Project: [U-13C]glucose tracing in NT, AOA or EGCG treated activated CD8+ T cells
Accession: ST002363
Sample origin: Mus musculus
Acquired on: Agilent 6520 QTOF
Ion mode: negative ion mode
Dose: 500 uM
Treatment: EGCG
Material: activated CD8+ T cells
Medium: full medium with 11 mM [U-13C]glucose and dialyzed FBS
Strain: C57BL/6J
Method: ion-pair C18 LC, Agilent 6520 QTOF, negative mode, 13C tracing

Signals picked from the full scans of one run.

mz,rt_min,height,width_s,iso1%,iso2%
202.025,6.78,1.4e3,5,-,-
200.018,6.78,2.7e3,6,-,-
275.088,6.78,1.4e3,2,-,-
189.988,6.79,1.5e3,3,-,-
221.997,6.79,1.2e3,3,-,-
134.867,6.80,1.4e3,6,-,-
132.867,6.81,1.5e3,6,-,-
146.044,6.82,1.1e3,5,-,-
254.925,6.82,1.3e3,4,-,-
102.956,6.83,1.3e3,4,-,-
154.928,6.83,2.9e3,4,-,-
210.962,6.83,1.5e3,5,-,-
132.945,6.83,1.1e3,5,-,-
198.917,6.84,2.8e3,7,-,-
957.970,6.84,2.6e3,5,-,-
284.915,6.84,2.1e3,4,-,-
232.944,6.84,2.0e3,4,-,-
248.969,6.84,2.3e3,5,-,-
210.029,6.84,2.0e3,4,-,-
210.965,6.84,1.2e3,2,-,-
426.035,6.86,2.6e3,3,-,-
328.057,6.86,2.3e3,2,-,-
428.041,6.86,1.9e3,2,-,-
281.032,6.86,1.5e3,1,-,-
333.009,6.86,1.5e3,1,-,-
192.059,6.86,2.9e3,3,-,-
171.005,6.86,2.7e3,5,-,-
330.065,6.86,1.5e3,2,-,-
448.018,6.86,1.4e3,2,-,-
322.982,6.86,1.6e3,3,-,-
312.092,6.86,1.2e3,3,-,-
311.092,6.87,2.7e3,2,-,-
261.072,6.87,3.4e3,3,-,-
371.070,6.87,2.3e3,3,-,-
553.030,6.88,2.3e3,3,-,-
504.939,6.88,1.6e3,3,-,-
183.034,6.88,1.5e3,3,-,-
194.032,6.88,1.4e3,4,-,-
601.123,6.88,2.4e3,2,-,-
329.085,6.88,1.5e3,2,-,-
